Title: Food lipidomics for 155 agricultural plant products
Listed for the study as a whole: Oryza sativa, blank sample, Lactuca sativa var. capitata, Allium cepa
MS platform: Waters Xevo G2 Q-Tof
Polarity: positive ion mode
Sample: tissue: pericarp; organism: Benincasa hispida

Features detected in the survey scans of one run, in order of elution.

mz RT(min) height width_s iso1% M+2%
427.384 8.40 4.9e2 2 - -
410.384 8.40 1.1e3 3 24 -
968.846 8.40 5.6e2 3 - -
747.662 8.40 4.7e2 3 - -
759.567 8.40 4.6e2 5 - -
732.665 8.40 3.6e2 2 - -
902.793 8.40 3.4e2 5 - -
903.744 8.41 7.2e2 1 50 -
850.776 8.41 6.3e2 5 - -
128.106 8.41 1.0e3 3 - -
796.766 8.41 6.4e2 1 - -
745.655 8.41 5.2e2 1 - -
865.799 8.41 5.0e2 1 - -
156.139 8.41 4.3e2 4 - -
796.738 8.42 8.4e2 6 - -
873.577 8.42 5.7e2 2 - -
111.091 8.42 4.4e2 1 - -
1015.877 8.42 3.9e2 2 77 -
128.108 8.42 1.0e3 3 - -
810.752 8.42 9.2e2 3 - -
926.837 8.42 7.1e2 3 - -
537.441 8.43 7.9e2 5 - -
872.741 8.43 7.1e2 1 - -
712.477 8.43 5.3e2 2 - -
699.655 8.43 4.7e2 5 - -
872.584 8.43 1.1e3 5 - -
188.958 8.43 9.9e2 11 - -
1014.850 8.43 3.7e2 2 - -
706.651 8.43 1.3e3 4 - -
994.849 8.43 5.9e2 5 40 -
301.214 8.43 4.2e2 2 - -
170.126 8.44 1.0e3 1 - -
924.799 8.44 7.4e2 8 - -
852.789 8.44 4.3e2 2 - -
279.163 8.44 4.3e2 4 - -
1340.092 8.44 3.9e2 2 - -
748.684 8.44 3.9e2 3 - -
763.701 8.44 3.5e2 1 - -
691.535 8.44 3.3e2 1 - -
863.783 8.44 8.8e2 4 - -
139.119 8.44 4.1e2 3 - -
797.731 8.44 3.9e2 3 - -
129.099 8.45 4.2e2 4 - -
887.809 8.45 4.0e2 1 - -
688.481 8.45 6.7e2 2 - -
762.718 8.45 6.3e2 3 - -
207.159 8.45 6.0e2 1 - -
698.680 8.45 4.3e2 2 - -
794.711 8.45 3.8e2 2 - -
865.783 8.45 3.8e2 2 - -
167.035 8.45 3.5e2 4 - -
746.680 8.46 7.8e2 3 - -
156.136 8.46 6.3e2 2 - -
151.124 8.46 5.6e2 2 - -
927.825 8.46 4.6e2 2 - -
893.538 8.46 3.5e2 3 - -
864.801 8.46 9.9e2 4 - -
762.706 8.46 4.4e2 3 - -
782.559 8.46 4.0e2 4 - -
966.838 8.46 3.8e2 5 - -
887.764 8.46 3.6e2 2 - -
190.960 8.47 1.2e3 5 - -
707.654 8.47 1.1e3 2 - -
688.494 8.47 9.2e2 5 - -
824.776 8.47 6.4e2 1 - -
860.759 8.47 6.1e2 1 - -
450.356 8.47 3.7e2 2 - -
797.752 8.47 3.7e2 2 - -
780.570 8.47 3.6e2 6 - -
824.763 8.47 7.4e2 3 - -
850.759 8.47 7.1e2 1 - -
712.495 8.47 7.0e2 6 - -
710.686 8.47 4.1e2 1 - -
865.808 8.47 5.6e2 3 69 -
151.120 8.47 4.2e2 3 - -
796.730 8.47 3.3e2 2 - -
183.149 8.48 7.9e2 9 - -
838.788 8.48 6.2e2 3 34 -
129.103 8.48 5.4e2 5 - -
708.648 8.48 5.2e2 2 - -
878.814 8.48 3.7e2 2 - -
195.126 8.48 3.4e2 4 - -
886.784 8.48 1.1e3 5 51 -
852.801 8.48 5.2e2 2 - -
190.963 8.48 5.1e2 2 - -
756.555 8.49 4.9e2 2 - -
873.595 8.49 3.6e2 2 - -
171.147 8.50 6.7e2 4 - -
758.570 8.50 5.1e2 3 - -
812.766 8.50 4.4e2 3 - -
918.825 8.50 4.0e2 3 - -
279.153 8.50 3.6e2 3 - -
139.123 8.50 7.3e2 8 - -
716.529 8.50 5.6e2 3 - -
156.138 8.50 5.5e2 2 - -
854.736 8.50 4.8e2 3 - -
894.560 8.50 4.0e2 3 - -
715.494 8.50 3.5e2 3 - -
870.685 8.51 6.8e2 3 - -
853.714 8.51 6.3e2 1 - -
904.814 8.51 3.7e2 4 - -
536.439 8.51 7.8e2 10 - -
188.960 8.51 6.6e2 2 - -
167.030 8.51 5.1e2 2 - -
139.120 8.51 4.8e2 3 - -
759.592 8.51 4.5e2 1 - -
1145.376 8.51 4.4e2 3 - -
888.786 8.51 3.7e2 3 - -
183.148 8.52 9.6e2 4 - -
877.795 8.52 5.5e2 3 - -
853.804 8.52 5.2e2 4 - -
812.749 8.52 4.0e2 2 - -
188.957 8.52 9.0e2 6 - -
853.730 8.52 7.5e2 5 - -
892.806 8.52 6.2e2 1 - -
964.859 8.52 5.6e2 4 - -
978.866 8.52 4.4e2 4 - -
927.833 8.53 6.4e2 1 - -
964.844 8.53 6.9e2 2 - -
155.117 8.53 5.9e2 15 - -
171.151 8.53 5.8e2 2 - -
862.792 8.53 4.0e2 3 - -
913.804 8.53 3.4e2 4 - -
338.336 8.53 3.4e2 3 - -
1143.390 8.53 7.3e2 3 - -
1144.368 8.53 6.1e2 3 - -
167.034 8.53 4.6e2 5 - -
854.777 8.53 4.3e2 2 - -
811.748 8.54 1.2e3 3 - -
918.807 8.54 6.9e2 1 46 -
877.811 8.54 6.8e2 4 - -
301.213 8.54 4.1e2 2 - -
715.506 8.54 3.9e2 2 - -
392.287 8.54 7.4e2 7 - -
714.516 8.54 6.4e2 3 - -
877.785 8.54 6.1e2 2 - -
1142.361 8.54 5.5e2 2 - -
151.128 8.54 4.1e2 3 - -
171.145 8.55 6.3e2 2 - -
717.452 8.55 3.3e2 1 - -
924.800 8.55 6.7e2 4 - -
891.822 8.56 8.1e2 2 - -
1142.381 8.56 5.3e2 3 102 -
171.133 8.56 3.6e2 3 - -
852.800 8.56 8.2e2 6 - -
862.774 8.56 5.0e2 4 - -
188.960 8.57 8.7e2 2 - -
893.569 8.57 5.1e2 2 - -
878.834 8.57 4.6e2 2 - -
719.459 8.57 3.9e2 2 - -
537.435 8.57 3.9e2 3 - -
149.931 8.57 1.3e3 37 - -
728.691 8.57 7.2e2 1 37 -
925.807 8.57 3.4e2 2 - -
871.569 8.58 1.1e3 2 - -
188.954 8.58 9.6e2 2 - -
916.832 8.58 9.2e2 7 - -
712.488 8.58 7.7e2 5 - -
207.155 8.58 7.3e2 2 - -
903.796 8.58 5.2e2 2 - -
892.817 8.58 4.2e2 2 - -
758.569 8.58 3.5e2 4 - -
915.826 8.58 9.2e2 5 - -
838.793 8.58 6.2e2 3 - -
450.359 8.58 4.7e2 12 - -
207.161 8.58 3.9e2 2 - -
758.586 8.58 3.8e2 3 - -
688.511 8.59 6.0e2 1 - -
825.773 8.59 5.1e2 4 - -
125.108 8.59 4.4e2 9 - -
879.789 8.59 4.4e2 2 - -
916.816 8.59 1.2e3 3 - -
838.776 8.59 6.6e2 5 - -
427.366 8.59 4.1e2 2 - -
893.546 8.59 4.1e2 3 - -
545.518 8.59 3.9e2 2 - -
808.745 8.59 3.6e2 2 - -
691.505 8.60 5.3e2 3 - -
780.565 8.60 5.2e2 3 - -
156.138 8.60 4.1e2 5 - -
758.554 8.60 3.3e2 6 - -
727.674 8.60 1.2e3 5 - -
902.810 8.60 7.5e2 4 87 -
338.340 8.60 4.2e2 2 - -
537.449 8.60 4.2e2 2 - -
839.791 8.60 3.4e2 3 - -
198.158 8.60 3.3e2 3 - -
918.836 8.61 6.9e2 1 - -
171.149 8.61 4.6e2 3 - -
693.444 8.61 3.8e2 2 - -
803.740 8.61 3.4e2 4 - -
669.622 8.61 9.5e2 1 - -
902.832 8.61 7.4e2 2 - -
716.512 8.61 6.1e2 3 - -
129.100 8.61 7.0e2 2 - -
850.768 8.61 4.9e2 2 - -
251.163 8.61 4.7e2 1 - -
812.764 8.61 4.0e2 1 - -
902.774 8.62 7.1e2 1 - -
114.091 8.62 5.7e2 3 - -
